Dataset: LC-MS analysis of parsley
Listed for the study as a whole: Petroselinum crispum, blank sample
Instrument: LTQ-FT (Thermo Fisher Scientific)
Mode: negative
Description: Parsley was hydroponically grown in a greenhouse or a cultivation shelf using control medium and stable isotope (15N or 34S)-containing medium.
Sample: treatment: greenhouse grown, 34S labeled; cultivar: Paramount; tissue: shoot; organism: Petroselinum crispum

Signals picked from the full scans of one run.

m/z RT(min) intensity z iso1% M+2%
1125.3542 35.22 2.2e4 1 54 -
783.3668 35.22 2.0e4 1 51 -
803.3567 35.22 1.9e4 1 42 -
847.2157 35.26 5.0e4 1 40 -
731.2624 35.26 3.9e4 1 23 -
461.1672 35.26 2.4e4 1 23 -
685.2573 35.26 2.4e4 1 29 -
526.2098 35.26 1.8e4 - - -
797.3453 35.29 7.7e4 1 33 -
741.3558 35.29 6.2e4 1 31 -
801.2103 35.29 3.4e4 1 39 -
761.3459 35.29 2.8e4 1 26 -
939.3714 35.29 2.4e4 1 52 24
849.3614 35.29 2.2e4 1 31 -
829.3721 35.29 2.0e4 - - -
405.1771 35.33 1.1e5 1 15 -
503.1777 35.33 9.2e4 1 23 -
817.3349 35.33 8.9e4 1 30 8
867.3141 35.33 4.3e4 1 34 -
899.3405 35.33 3.1e4 1 35 -
871.3452 35.33 2.2e4 1 35 18
697.2561 35.33 2.2e4 1 33 -
663.2147 35.37 5.6e4 1 28 -
735.2352 35.37 5.2e4 1 35 7
449.2034 35.37 4.7e4 1 18 -
345.1194 35.37 4.0e4 1 13 -
493.2295 35.37 2.2e4 1 34 -
391.1250 35.37 2.1e4 1 21 -
577.2719 35.40 9.2e4 1 20 -
703.2093 35.40 7.0e4 1 29 6
329.0882 35.40 5.8e4 1 15 -
779.2977 35.40 2.8e4 1 38 -
689.2666 35.40 2.2e4 1 32 -
505.1933 35.40 1.9e4 1 31 -
571.1313 35.44 2.8e4 1 27 -
615.1571 35.44 2.2e4 1 26 -
295.1401 35.52 2.8e4 - - -
527.2353 35.52 2.4e4 1 16 -
725.2149 35.56 5.2e4 1 26 -
581.2457 35.56 3.5e4 1 25 -
509.1882 35.56 2.5e4 1 26 -
391.1613 35.56 2.1e4 1 23 -
609.2043 35.56 2.1e4 1 32 -
679.2098 35.56 1.9e4 1 34 -
647.2561 35.60 8.0e4 1 27 18
585.1466 35.60 7.1e4 1 20 -
525.2198 35.60 2.5e4 - - -
533.2457 35.60 1.9e4 - - -
979.2941 35.63 3.4e4 1 48 -
645.2408 35.63 3.2e4 1 33 -
1133.3055 35.63 3.1e4 1 47 -
745.2198 35.63 2.3e4 1 29 -
377.1458 35.63 2.2e4 1 20 -
509.2246 35.67 5.5e4 1 21 -
763.3029 35.67 5.2e4 1 46 -
593.2093 35.67 2.9e4 1 21 -
677.2304 35.67 2.1e4 1 24 -
847.2882 35.70 3.3e4 1 36 -
641.1733 35.70 3.1e4 1 24 -
473.2066 35.74 5.9e4 1 19 -
519.2122 35.74 4.1e4 1 18 -
585.1832 35.74 3.2e4 1 29 -
455.1960 35.74 2.4e4 - - -
881.3300 35.74 1.9e4 - - -
797.3493 35.74 1.9e4 1 40 -
891.3172 35.77 5.7e4 1 49 14
909.2315 35.77 3.4e4 1 59 -
711.3449 35.77 3.2e4 1 30 -
805.3149 35.77 3.0e4 1 45 -
965.3147 35.77 2.5e4 1 40 -
1043.2903 35.81 2.1e4 1 40 -
610.1505 35.81 1.9e4 - - -
690.6283 35.81 1.9e4 - - -
1253.3299 35.85 7.3e4 - - -
647.2775 35.85 7.2e4 1 26 8
838.2228 35.85 5.8e4 1 19 -
759.1999 35.85 4.2e4 1 42 -
581.5899 35.85 2.7e4 - - -
717.1699 35.85 2.6e4 1 33 -
526.2016 35.85 2.5e4 - - -
650.0106 35.85 2.4e4 - - -
613.8956 35.85 2.2e4 - - -
418.1008 35.85 1.9e4 - - -
937.3563 35.85 1.9e4 1 48 -
863.2466 35.85 1.8e4 1 36 -
581.5826 35.88 3.1e4 - - -
526.1952 35.88 2.9e4 - - -
650.0026 35.88 2.7e4 - - -
480.4379 35.88 2.2e4 - - -
981.3107 35.88 2.0e4 1 54 -
736.6667 35.88 2.0e4 - - -
552.5039 35.88 1.8e4 - - -
1381.2137 35.88 1.8e4 - - -
735.2724 35.92 3.1e4 1 40 -
913.3200 35.92 3.0e4 1 32 -
817.2415 35.92 2.9e4 1 45 -
581.6000 35.92 2.3e4 - - -
526.2107 35.92 2.2e4 - - -
841.2987 35.92 1.9e4 - - -
613.9105 35.92 1.7e4 - - -
